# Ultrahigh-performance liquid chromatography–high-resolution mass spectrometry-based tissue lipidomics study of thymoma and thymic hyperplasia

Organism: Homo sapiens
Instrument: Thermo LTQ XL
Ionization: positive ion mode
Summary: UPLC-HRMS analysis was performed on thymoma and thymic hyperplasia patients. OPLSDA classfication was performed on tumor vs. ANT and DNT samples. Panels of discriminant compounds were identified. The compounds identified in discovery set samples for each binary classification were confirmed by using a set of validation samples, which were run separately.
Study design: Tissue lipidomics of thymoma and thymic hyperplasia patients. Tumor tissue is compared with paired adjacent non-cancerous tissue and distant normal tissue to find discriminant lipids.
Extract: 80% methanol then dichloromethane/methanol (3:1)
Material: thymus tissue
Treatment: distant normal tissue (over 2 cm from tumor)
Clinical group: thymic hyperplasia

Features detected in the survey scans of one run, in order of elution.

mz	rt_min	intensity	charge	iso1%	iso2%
758.809	7.26	1.7e4	3	69	-
682.558	7.26	1.7e4	-	-	-
784.702	7.26	1.5e4	-	-	-
759.704	7.26	1.3e4	-	-	-
192.855	7.26	1.3e4	-	-	-
759.279	7.26	9.6e3	-	-	-
192.977	7.26	7.1e3	-	-	-
759.521	7.27	3.3e4	-	-	-
784.451	7.27	1.1e4	-	-	-
783.067	7.27	8.5e3	-	-	-
759.008	7.27	8.3e3	-	-	-
718.592	7.29	2.2e4	-	-	-
792.602	7.29	1.4e4	-	-	-
740.492	7.29	1.2e4	-	-	-
796.523	7.29	9.1e3	-	-	-
759.070	7.29	7.4e3	-	-	-
758.669	7.30	3.8e4	-	-	-
690.505	7.30	1.8e4	1	49	-
785.656	7.30	1.4e4	-	-	-
196.399	7.30	9.5e3	-	-	-
785.722	7.30	6.8e3	-	-	-
196.956	7.30	6.0e3	-	-	-
806.563	7.32	2.7e4	-	-	-
736.584	7.32	1.7e4	1	36	-
767.555	7.32	1.4e4	-	-	-
784.785	7.32	8.6e3	-	-	-
122.125	7.32	6.5e3	-	-	-
730.572	7.32	6.1e3	-	-	-
784.632	7.33	3.5e4	1	46	-
784.496	7.35	2.1e4	1	54	-
784.669	7.35	2.0e4	1	49	-
758.497	7.35	1.9e4	-	-	-
784.478	7.35	1.2e4	-	-	-
900.550	7.35	1.1e4	-	-	-
784.753	7.35	9.5e3	-	-	-
784.681	7.36	1.7e4	1	47	-
743.531	7.36	1.6e4	-	-	-
740.548	7.36	1.2e4	-	-	-
784.458	7.36	8.3e3	1	44	-
138.054	7.36	7.4e3	-	-	-
854.571	7.38	3.0e4	1	44	-
785.554	7.38	2.6e4	1	30	-
766.565	7.38	9.4e3	-	-	-
727.570	7.38	8.3e3	-	-	-
740.493	7.38	8.1e3	-	-	-
745.629	7.39	1.4e4	1	58	-
775.551	7.39	8.7e3	-	-	-
864.637	7.41	8.6e3	-	-	-
705.650	7.42	8.7e3	-	-	-
632.523	7.44	6.9e4	1	31	8
705.620	7.44	2.0e4	-	-	-
769.543	7.44	1.2e4	-	-	-
660.554	7.46	3.6e4	1	33	8
759.545	7.46	1.3e4	-	-	-
280.162	7.46	7.3e3	-	-	-
544.454	7.46	7.1e3	-	-	-
762.596	7.47	6.0e3	-	-	-
904.548	7.49	1.7e4	-	-	-
958.525	7.49	7.9e3	-	-	-
796.581	7.50	7.1e4	-	-	-
798.597	7.50	6.1e4	1	40	13
705.548	7.50	6.7e3	-	-	-
887.560	7.52	2.3e4	1	51	29
100.734	7.52	2.0e4	-	-	-
556.528	7.52	7.6e3	1	55	-
860.613	7.54	6.7e4	1	49	14
932.618	7.54	5.4e4	1	60	15
744.552	7.54	3.3e4	1	41	-
957.523	7.54	1.6e4	-	-	-
909.541	7.54	1.5e4	1	60	-
569.559	7.54	1.3e4	1	34	-
905.557	7.54	1.0e4	-	-	-
795.036	7.54	6.3e3	-	-	-
524.501	7.55	4.7e4	1	29	7
930.602	7.55	2.4e4	1	56	-
627.532	7.55	1.6e4	1	50	-
114.065	7.55	1.1e4	-	-	-
810.629	7.55	9.1e3	-	-	-
824.612	7.55	8.4e3	1	70	-
905.545	7.55	7.4e3	-	-	-
904.655	7.57	6.3e3	-	-	-
904.637	7.58	1.3e4	-	-	-
770.568	7.58	6.7e3	-	-	-
784.613	7.60	7.0e4	-	-	-
720.587	7.60	7.6e3	-	-	-
731.603	7.60	7.3e3	-	-	-
792.549	7.63	4.6e4	1	43	12
785.548	7.65	2.5e4	1	29	-
784.531	7.65	2.4e4	1	51	18
785.676	7.65	8.5e3	-	-	-
494.563	7.65	8.0e3	-	-	-
784.339	7.65	6.6e3	2	91	-
784.880	7.65	6.0e3	2	64	-
196.883	7.66	1.6e4	-	-	-
716.501	7.66	1.1e4	-	-	-
784.902	7.66	7.8e3	2	85	-
785.466	7.66	6.3e3	-	-	-
806.563	7.68	2.7e4	1	50	22
785.539	7.68	2.2e4	1	34	-
785.644	7.68	1.8e4	1	27	-
